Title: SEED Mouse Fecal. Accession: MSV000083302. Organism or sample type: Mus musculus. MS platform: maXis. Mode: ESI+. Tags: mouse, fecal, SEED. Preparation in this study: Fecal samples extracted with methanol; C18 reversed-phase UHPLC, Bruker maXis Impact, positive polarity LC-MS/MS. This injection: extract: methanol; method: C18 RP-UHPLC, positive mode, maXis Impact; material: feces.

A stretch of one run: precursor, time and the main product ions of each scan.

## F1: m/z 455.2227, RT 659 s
big peaks (above 30% of base peak): 123.0406 209.0774 181.0821 137.0560 121.0627 255.1177 183.0611 455.2230 267.1168 | mid-size peaks (5-30%): 197.0779 193.0815 249.1065 453.2030 323.1454 195.0971 223.0929 263.1229 295.1538

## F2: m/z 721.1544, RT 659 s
big peaks (above 30% of base peak): 721.1534 685.4321 | mid-size peaks (5-30%): 607.3879 551.3251 495.2613 | small peaks (below 5%): 123.0412 663.4485 329.1543 255.1184 197.0775 209.0766 211.0932 193.0818 664.4529 608.3908 137.0572 438.2874 686.4344

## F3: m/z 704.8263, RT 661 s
big peaks (above 30% of base peak): 409.2631 447.2930 123.0411 438.2867 496.3277 438.7872 679.4574 329.1552 255.1180 197.0779 467.3060 380.2437 389.2462 505.3325 621.4182 563.3743 554.3683 175.1313

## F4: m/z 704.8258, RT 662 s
big peaks (above 30% of base peak): 438.2858 447.2902 380.2437 467.3041 496.3307 329.1563 409.2636 679.4539 505.3318 389.2513 255.1201 117.0903 525.3460 621.4138 438.7873 123.0408 496.8259 197.0771

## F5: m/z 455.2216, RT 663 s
big peaks (above 30% of base peak): 123.0409 209.0762 267.1165 255.1188 197.0755 193.0830 137.0579 455.2207 | mid-size peaks (5-30%): 223.0931 181.0835 325.1606 179.0664 295.1488 195.0969 239.0878 165.0511 323.1447 177.0876

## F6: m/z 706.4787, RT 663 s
big peaks (above 30% of base peak): 706.4772 | small peaks (below 5%): 438.2847 409.2659 447.2930 389.2498 467.3059 197.0775 329.1552 496.3282 525.3488 679.4571 621.4175 505.3331 195.0983 380.2473 181.0834 496.8291 438.7859

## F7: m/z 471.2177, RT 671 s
big peaks (above 30% of base peak): 123.0417 209.0773 197.0765 223.0932 193.0831 469.2386 267.1168 181.0815 | mid-size peaks (5-30%): 137.0552 121.0618 179.0692 255.1182 124.0462 165.0502 221.1140 251.0868 211.0944 205.0814

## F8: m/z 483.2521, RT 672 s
big peaks (above 30% of base peak): 123.0415 181.0825 195.0984 209.0785 481.2419 193.0829 483.2534 237.1086 255.1194 235.1300 177.0872 121.0613 137.0569 221.1117 | mid-size peaks (5-30%): 223.0942 251.1256 179.0679 165.0507

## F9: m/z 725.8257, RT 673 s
big peaks (above 30% of base peak): 725.8257 | mid-size peaks (5-30%): 685.4312 | small peaks (below 5%): 686.4354 123.0412 467.3060 438.2853 137.0569 409.2616 197.0780 237.1095 329.1566 181.0825 447.2896 255.1203 267.1195 380.2484 195.0994 723.3758

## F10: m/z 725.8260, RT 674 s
big peaks (above 30% of base peak): 725.8260 | mid-size peaks (5-30%): 685.4320 | small peaks (below 5%): 686.4365 123.0408 438.2860 467.3072 496.3247 409.2657 380.2412 209.0769 525.3475 197.0776 137.0559 438.7866 181.0828 329.1573 621.4148 467.8064

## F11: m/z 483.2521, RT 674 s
big peaks (above 30% of base peak): 123.0412 237.1087 181.0836 195.0968 481.2387 193.0835 235.1294 483.2523 209.0784 277.1371 295.1486 137.0559 | mid-size peaks (5-30%): 197.0770 481.2725 251.1232 255.1205 165.0511 223.0932

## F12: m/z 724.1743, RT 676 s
big peaks (above 30% of base peak): 685.4362 409.2634 123.0406 467.3081 137.0563 438.2844 389.2503 380.2458 447.2905 255.1182 496.3267 197.0768 525.3508 721.4833 686.4365 621.4150 311.1454 467.8107
